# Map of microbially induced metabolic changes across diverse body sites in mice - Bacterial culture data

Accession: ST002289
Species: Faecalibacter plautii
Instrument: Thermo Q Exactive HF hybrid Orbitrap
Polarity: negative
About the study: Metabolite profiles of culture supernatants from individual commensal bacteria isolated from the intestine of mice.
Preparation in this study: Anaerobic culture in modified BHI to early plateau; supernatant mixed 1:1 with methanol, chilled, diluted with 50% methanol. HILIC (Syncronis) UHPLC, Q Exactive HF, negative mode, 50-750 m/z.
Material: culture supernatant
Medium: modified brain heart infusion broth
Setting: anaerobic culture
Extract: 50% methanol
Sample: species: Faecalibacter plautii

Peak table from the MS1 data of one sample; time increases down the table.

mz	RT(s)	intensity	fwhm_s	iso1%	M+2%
170.045	265	1.2e4	28	-	-
114.056	265	1.0e5	5	-	-
220.047	265	8.3e4	6	-	-
171.007	265	7.9e4	6	-	-
247.044	265	4.7e4	7	-	-
260.020	265	3.7e4	5	-	-
291.957	265	2.6e4	5	-	-
352.873	265	2.2e4	5	-	-
212.978	265	2.1e4	6	-	-
354.871	265	2.0e4	5	-	-
157.967	265	2.0e4	25	-	-
346.976	265	2.0e4	5	-	-
226.082	265	1.9e4	7	-	-
320.891	265	1.6e4	5	-	-
277.072	265	1.5e4	7	-	-
274.955	265	1.5e4	5	-	-
328.071	265	1.3e4	4	-	-
304.046	265	1.2e4	5	-	-
293.050	265	1.1e4	4	-	-
242.028	265	1.1e4	6	-	-
315.031	265	1.1e4	7	-	-
158.045	266	3.6e4	7	-	-
157.012	266	2.8e4	5	-	-
173.004	266	2.7e4	6	-	-
168.989	266	2.5e4	7	-	-
192.989	266	2.4e4	5	-	-
162.982	266	2.1e4	4	-	-
339.903	266	2.1e4	4	-	-
332.990	266	1.3e4	5	-	-
451.254	266	1.2e4	9	-	-
519.211	266	1.2e4	3	-	-
181.036	267	6.4e4	6	-	-
234.955	267	6.1e4	6	-	-
271.005	267	2.2e4	7	-	-
218.992	267	1.7e4	6	-	-
172.946	267	1.7e4	52	-	-
198.968	267	1.1e4	7	-	-
263.018	267	1.1e4	7	-	-
219.043	267	1.1e4	7	-	-
362.147	267	6.1e4	5	14	34
411.187	267	4.9e4	6	20	-
190.071	267	1.7e4	7	-	-
280.960	267	1.7e4	6	-	-
434.158	267	1.4e4	4	-	-
188.044	267	1.3e4	7	-	-
426.096	267	1.2e4	6	-	-
454.083	267	1.0e4	4	-	-
135.002	268	7.1e4	5	-	-
377.156	268	4.2e4	4	27	-
568.296	268	2.7e4	3	-	-
389.166	268	2.2e4	5	-	-
399.138	268	1.3e4	3	-	-
412.207	268	1.2e4	7	-	-
471.208	268	1.1e4	3	-	-
394.158	268	1.1e4	5	-	-
326.134	269	9.7e4	5	16	-
483.244	269	3.5e4	3	-	-
341.043	269	2.6e4	4	-	-
353.131	269	1.8e4	4	-	-
361.114	269	1.6e4	6	-	-
196.978	269	1.6e4	17	-	-
401.959	269	1.4e4	5	-	-
197.129	269	1.4e4	4	-	-
277.139	269	1.0e4	14	-	-
144.030	270	9.0e4	5	-	-
277.095	270	4.0e4	5	-	-
369.114	270	3.4e4	31	-	-
199.108	270	2.9e4	8	-	-
322.103	270	2.9e4	6	-	-
284.957	270	1.8e4	17	-	-
242.115	270	1.5e4	3	-	-
144.943	270	1.5e4	28	-	-
366.129	270	1.5e4	7	-	-
312.074	270	1.3e4	6	-	-
421.181	270	1.3e4	3	-	-
245.971	270	1.3e4	14	-	-
175.957	270	1.2e4	25	-	-
323.968	270	1.1e4	18	-	-
159.029	270	4.9e4	6	-	-
222.810	270	2.8e4	3	-	-
331.092	270	1.2e4	4	-	-
115.020	271	3.9e4	21	-	-
230.081	271	1.1e4	6	-	-
250.071	272	1.3e4	4	-	-
283.067	272	9.7e4	7	10	-
117.928	272	7.5e4	98	-	-
84.990	272	6.3e4	26	-	-
246.846	272	4.6e4	10	-	-
185.949	272	4.6e4	25	-	-
244.849	272	4.2e4	11	-	-
241.822	272	3.2e4	5	-	-
267.856	272	3.1e4	6	-	-
238.129	272	2.8e4	17	-	-
243.819	272	2.1e4	5	-	-
443.190	272	1.6e4	10	-	-
180.899	272	1.5e4	26	-	-
136.909	272	1.2e4	24	-	-
229.938	272	1.1e4	26	-	-
248.843	272	1.1e4	12	-	-
271.129	272	1.0e4	10	-	-
